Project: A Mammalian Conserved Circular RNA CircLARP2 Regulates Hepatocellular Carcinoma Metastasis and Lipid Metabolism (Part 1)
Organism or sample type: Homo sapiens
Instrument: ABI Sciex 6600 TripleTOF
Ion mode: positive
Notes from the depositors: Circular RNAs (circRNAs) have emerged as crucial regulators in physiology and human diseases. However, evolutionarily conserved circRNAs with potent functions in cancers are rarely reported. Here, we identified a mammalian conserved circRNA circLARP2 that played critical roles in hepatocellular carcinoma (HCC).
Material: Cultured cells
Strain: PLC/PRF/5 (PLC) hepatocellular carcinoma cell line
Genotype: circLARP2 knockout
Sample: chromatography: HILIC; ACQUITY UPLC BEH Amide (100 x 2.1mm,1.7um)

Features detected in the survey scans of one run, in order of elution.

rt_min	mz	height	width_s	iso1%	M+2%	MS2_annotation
9.77	740.5206	3.2e8	6	47	13	C41H75NO8P+
9.77	599.5020	1.0e8	6	41	11
9.77	1474.1176	3.5e7	5	101	45
9.77	1576.1652	3.0e7	10	99	56
9.79	690.5410	1.0e9	7	42	-	C38H77NO7P+
9.82	792.5877	1.7e9	7	49	14
9.82	717.5890	1.6e8	7	42	12	SM 35:1;O2, C40H81N2O6P [M+H]+
9.85	720.5518	7.0e8	7	44	10	C39H79NO8P+
9.85	716.5204	2.4e8	8	45	11	C39H75NO8P+
9.85	575.5021	1.0e8	8	41	-
9.85	629.5488	8.3e7	10	43	10	C41H73O4+
9.85	796.5822	5.6e7	10	55	19	C45H83NO8P+
9.86	834.5986	1.8e8	9	51	15	C48H84NO8P [M+H]+
9.87	818.6034	8.3e8	7	55	15
9.87	766.5359	3.7e8	8	47	13	C43H77NO8P+
9.87	625.5175	9.5e7	8	50	12	C41H69O4+
9.87	1194.8152	8.6e7	5	84	39
9.89	808.5830	1.9e8	8	49	-
9.92	716.5563	9.9e8	13	46	-	C40H78NO7P [M+H]+
9.92	860.6142	6.1e7	8	61	17
9.94	1530.1455	3.1e7	8	102	51
9.95	766.5720	9.7e8	7	49	17	C44H81NO7P+
9.96	1492.1292	6.2e7	7	109	-
9.96	1462.1192	4.1e7	7	85	-
9.97	746.5669	4.0e9	8	47	11	C41H80NO8P [M+H]+
9.97	692.5569	8.8e8	8	41	10	C38H79NO7P+
10.00	1494.0835	4.7e7	6	116	-
10.01	748.5253	1.4e9	8	48	12
10.01	607.5069	1.1e8	8	42	10	C41H67O3+
10.01	1496.0372	6.4e7	5	105	53
10.02	385.2726	4.6e7	8	27	-	C25H37O3+
10.02	804.5875	4.3e7	8	58	-	C47H82NO7P [M+H]+
10.05	796.5805	3.9e7	7	45	-	C45H83NO8P+
10.07	772.5826	1.9e9	9	48	12	C43H82NO8P [M+H]+
10.07	774.5408	4.3e8	7	47	17	C45H77NO7P+
10.10	1490.1514	4.8e7	7	92	-
10.10	822.5980	3.1e7	7	52	17
10.11	742.5356	1.1e8	9	46	-	C41H77NO8P+
10.11	1436.1380	4.1e7	8	89	40	C80H161N2O14P2+
10.11	601.5176	3.9e7	9	-	-	C39H70O5 [M+H-H2O]+
10.14	718.5722	2.7e9	16	45	11	C40H80NO7P [M+H]+
10.15	768.5878	1.2e9	8	50	-	C44H83NO7P+
10.16	1486.1553	4.1e7	7	96	58
10.19	770.5948	1.6e8	8	-	-
10.20	794.6034	1.3e9	8	54	14	C46H84NO7P [M+H]+
10.20	742.5721	5.1e8	8	47	-	PC O-34:3, C42H80NO7P [M+H]+
10.20	704.5565	1.3e8	8	44	-	C39H79NO7P+
10.20	766.5357	1.3e8	7	47	-	C43H77NO8P+
10.20	804.5879	8.8e7	7	51	-	C47H82NO7P [M+H]+
10.20	1512.1702	3.8e7	8	102	54
10.20	625.5174	3.5e7	7	41	-	C41H69O4+
10.21	906.6047	4.6e7	7	51	-	PI 38:3, C47H85O13P [M+NH4]+
10.23	629.5487	3.1e8	7	43	12
10.23	889.5775	3.1e7	7	57	20
10.27	820.6191	2.4e8	7	51	14	PC O-40:6, C48H86NO7P [M+H]+
10.27	754.5723	3.5e7	7	47	-	C43H81NO7P+
10.31	834.5982	8.9e8	6	54	-	C48H84NO8P [M+H]+
10.31	784.5827	8.7e8	7	49	13
10.31	798.5986	1.9e8	9	48	13	C45H85NO8P+
10.32	860.6140	1.9e8	7	59	-
10.32	617.5486	4.1e7	6	49	13	C40H73O4+
10.34	724.5254	8.9e8	7	47	12	C41H75NO7P+
10.34	674.5101	1.4e8	7	37	11
10.34	818.6037	1.2e8	8	56	-
10.34	583.5071	7.7e7	7	43	11	C39H67O3+
10.34	780.5880	6.1e7	7	52	-	C45H82NO7P [M+H]+
10.34	704.5205	5.1e7	8	41	-	C38H75NO8P+
10.35	706.5723	2.0e8	8	45	10
10.35	364.2601	3.9e7	7	19	-
10.35	1448.0444	3.7e7	5	92	51
10.37	744.5878	1.0e9	9	46	11
10.37	810.5985	4.4e8	9	49	15	C46H84NO8P [M+H]+
10.37	836.6114	2.3e8	11	53	16
10.37	792.5880	1.8e8	8	50	-
10.37	1474.0591	3.0e7	5	86	36
10.39	750.5411	4.5e8	7	48	13
10.39	806.6037	7.0e7	6	56	15
10.39	762.5415	4.7e7	7	54	15
10.39	700.5259	4.1e7	7	43	14	C39H75NO7P+
10.39	609.5228	3.9e7	7	42	12
10.41	704.5566	2.2e8	6	44	-	C39H79NO7P+
10.41	770.6031	1.9e8	7	45	-
10.41	844.6191	3.4e7	6	53	14	C50H86NO7P [M+H]+
10.41	730.5360	3.2e7	9	50	-	C40H77NO8P+
10.43	734.5672	2.8e9	6	45	12
10.43	731.6044	5.1e8	7	45	10	SM 36:1;O2, C41H83N2O6P [M+H]+
10.43	1468.1281	8.9e7	4	77	42
10.44	1494.1437	1.6e8	6	99	48
10.44	605.5489	4.8e7	7	45	11	C39H73O4+
10.44	776.5565	3.3e7	7	63	14
10.47	862.6298	4.2e7	7	60	18	C50H88NO8P [M+H]+
10.48	730.5728	6.3e7	7	-	-	C41H81NO7P+
10.50	1524.1737	3.1e7	9	-	-
10.53	760.5824	1.1e10	10	47	13	C42H82NO8P [M+H]+
10.57	1520.1599	7.9e8	8	93	46
10.63	1546.1757	3.9e8	8	93	46
10.65	810.5986	1.2e8	8	46	-	C46H84NO8P [M+H]+
10.65	652.5367	3.0e7	6	-	-
10.66	651.5330	4.0e7	7	-	-	C43H72O5 [M+H-H2O]+
10.67	1572.1914	3.1e8	7	103	55
10.68	786.5981	7.7e9	10	49	14	C44H85NO8P+
10.68	792.5517	2.0e8	6	51	13
10.68	836.6142	9.1e7	9	62	23
10.72	520.5077	2.5e8	6	39	8	Cer 34:1;O2, C34H67NO3 [M+H-H2O]+
10.72	733.5913	1.1e8	8	23	-
10.72	794.6278	8.9e7	5	48	-
10.72	790.5572	6.1e7	13	-	-
10.72	538.5182	5.8e7	6	43	10	Cer 34:1;O2, C34H67NO3 [M+H]+
10.72	605.5487	5.8e7	11	47	-	C39H73O4+
10.72	264.2679	5.2e7	6	23	-
10.73	808.5803	3.2e7	10	52	-
10.74	732.5880	2.5e8	8	-	-	C41H82NO7P [M+H]+
10.74	777.5605	3.6e7	7	33	-
10.76	782.6039	3.6e7	9	52	-
10.76	776.5570	6.6e7	7	-	-	C45H79NO7P+
10.76	768.5513	5.5e7	7	-	-
10.78	758.6033	1.2e8	8	45	-
10.79	818.6036	4.9e8	7	54	-
10.79	770.6031	1.4e8	14	49	11
10.80	748.5829	6.9e8	8	44	11	C41H82NO8P [M+H]+
10.80	750.5412	1.6e8	7	48	-
10.80	1534.1769	3.6e7	11	-	-
10.85	812.6140	8.1e8	11	53	15	C46H87NO8P+
10.85	768.5880	2.7e8	8	51	-	PC O-36:4, C44H82NO7P [M+H]+
10.85	631.5645	1.4e8	7	45	10	C41H75O4+
10.85	1535.1801	3.2e7	11	40	-
10.86	796.6187	1.9e8	11	50	12
10.86	726.5413	5.6e7	7	50	13
10.90	794.6028	1.5e8	11	53	-	C46H84NO7P [M+H]+
10.90	798.5947	3.1e7	6	51	-
10.91	718.5362	9.5e8	7	44	12	C39H77NO8P+
10.91	577.5176	4.2e8	7	42	9	C37H69O4+
10.91	708.5098	8.4e7	6	44	13
10.91	1436.0655	6.8e7	5	85	40
10.91	733.6204	6.0e7	6	50	12	C41H85N2O6P [M+H]+
10.91	607.3895	4.1e7	6	45	12
10.92	663.4519	3.9e8	6	45	11
10.92	764.5724	3.5e7	6	63	28
10.92	809.6523	3.2e7	8	46	17
10.94	1486.0830	5.5e7	6	100	-
10.94	1462.0815	5.2e7	6	96	45
10.95	756.5880	3.6e7	8	40	-	C43H83NO7P+
10.95	738.5422	3.2e7	7	40	-	C42H77NO7P+
10.98	768.5516	9.0e8	7	48	14
10.98	627.5331	2.8e8	7	48	11	C41H71O4+
10.99	820.6192	4.7e8	8	54	-	C48H86NO7P [M+H]+
10.99	1512.0968	7.4e7	6	90	48
10.99	1536.0965	3.7e7	5	80	53
11.00	1488.0929	5.2e7	8	76	37
11.01	718.5721	2.5e9	6	45	-	C40H80NO7P [M+H]+
11.01	744.5516	1.0e9	9	47	12	C41H78NO8P [M+H]+
11.01	603.5332	3.8e8	9	44	-	C39H71O4+
11.01	794.5668	1.1e8	6	53	21	C45H81NO8P+
11.01	846.6348	6.0e7	7	56	-	C50H88NO7P [M+H]+
11.02	1436.1414	3.7e7	5	72	40
11.02	862.6295	3.1e7	8	60	21	C50H88NO8P [M+H]+
11.06	1462.1589	5.6e7	5	104	-
11.06	836.6144	3.1e7	7	52	-
11.09	568.5649	3.9e7	5	37	-	C36H74NO3+
11.10	744.5875	4.5e9	8	46	-
11.10	822.6342	1.7e8	8	56	15	C48H88NO7P [M+H]+
11.10	1488.1732	1.3e8	5	86	-
11.10	838.6293	6.5e7	17	-	-
11.10	1518.1828	6.2e7	7	97	-
11.10	1514.1872	3.5e7	8	107	-
11.14	774.5984	1.2e9	22	47	13
11.14	794.6035	2.3e8	7	55	-	PC O-38:5, C46H84NO7P [M+H]+
11.15	770.6034	8.6e8	10	51	-
11.15	800.6140	6.6e8	9	51	14	C45H86NO8P [M+H]+
11.15	1490.1832	7.6e7	9	73	-
11.15	1464.1689	5.0e7	8	83	-	C82H165N2O14P2+
11.15	1520.2082	4.0e7	19	78	-
11.15	848.6493	3.0e7	8	51	-
11.16	720.5879	1.5e9	8	46	12	C40H83NO7P+
11.19	776.5564	4.0e8	7	50	-	C45H79NO7P+
11.19	1466.1850	7.6e7	8	84	37
11.19	1516.1992	3.5e7	14	89	-
11.22	752.5564	4.8e7	22	49	-
11.24	726.5409	1.0e8	7	48	12
11.25	746.6031	6.3e9	10	47	12
11.28	768.5855	5.4e7	12	54	-
11.29	1492.2011	2.2e8	8	92	48
11.31	1518.2168	8.5e7	8	87	-
11.33	778.5718	8.7e7	9	49	-
11.36	772.6187	1.6e9	11	49	12	C44H87NO7P+
11.36	796.6189	3.4e8	9	51	-
11.37	822.6347	1.7e8	9	58	15	PC O-40:5, C48H88NO7P [M+H]+
11.40	732.5878	1.9e8	8	44	-	PC O-33:1, C41H82NO7P [M+H]+
11.40	794.5664	4.1e7	6	60	-
11.41	676.5254	4.0e7	6	41	-
11.44	826.6296	9.9e7	10	50	15
11.45	770.5667	6.9e7	11	49	-	C43H81NO8P+
11.48	812.6140	3.4e8	7	52	-	C46H87NO8P+
11.48	838.6295	9.2e7	8	59	-
11.50	758.6034	2.0e8	9	44	-	C43H84NO7P [M+H]+
11.50	732.5516	1.0e8	8	44	-
11.50	1404.0770	6.0e7	7	93	40	C78H153N2O14P2+
11.50	591.5333	3.7e7	7	51	9	C38H71O4+
11.51	561.5228	1.2e8	8	41	-	C37H69O3+
11.51	364.2601	3.8e7	8	23	-
